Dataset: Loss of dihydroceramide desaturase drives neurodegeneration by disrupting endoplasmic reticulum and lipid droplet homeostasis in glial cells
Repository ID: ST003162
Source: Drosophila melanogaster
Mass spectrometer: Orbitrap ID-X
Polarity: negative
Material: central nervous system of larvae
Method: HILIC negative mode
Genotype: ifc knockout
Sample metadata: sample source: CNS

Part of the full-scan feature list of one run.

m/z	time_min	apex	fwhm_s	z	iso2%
147.030	13.35	2.0e3	13	-	-
94.980	13.38	2.5e4	27	-	-
111.020	13.38	5.5e3	39	-	-
106.041	13.38	4.4e3	93	-	-
107.025	13.38	4.4e3	25	-	-
86.025	13.38	3.6e3	27	-	-
122.036	13.38	2.0e3	19	-	-
78.959	13.41	4.6e3	23	-	-
100.040	13.41	3.7e3	31	-	-
144.020	13.41	2.9e3	15	-	-
218.921	13.41	2.3e3	54	-	-
81.046	13.41	2.2e3	23	-	-
110.036	13.41	2.2e3	13	-	-
108.045	13.41	2.2e3	23	-	-
67.030	13.41	2.1e3	29	-	-
166.957	13.44	3.7e3	39	-	-
194.869	13.44	2.9e3	19	-	-
132.057	13.44	2.8e3	12	-	-
196.867	13.44	2.5e3	15	-	-
158.950	13.44	2.3e3	50	-	-
212.912	13.44	2.1e3	13	-	-
203.834	13.44	2.0e3	46	-	-
160.015	13.44	1.9e3	81	-	-
125.900	13.47	5.2e3	21	-	-
96.960	13.47	4.9e3	69	-	-
138.031	13.47	4.9e3	31	-	-
123.056	13.47	3.1e3	35	-	-
129.056	13.47	3.0e3	13	-	-
105.046	13.47	2.5e3	21	-	-
115.051	13.47	2.0e3	19	-	-
91.030	13.51	1.9e4	23	-	-
74.994	13.51	4.9e3	81	-	-
112.004	13.51	4.4e3	39	-	-
118.041	13.51	3.7e3	21	-	-
127.051	13.51	3.7e3	21	-	-
107.050	13.51	2.5e3	10	-	-
139.051	13.51	2.4e3	8	-	-
155.036	13.51	2.1e3	13	-	-
117.046	13.51	1.8e3	66	-	-
132.020	13.54	5.9e3	71	-	-
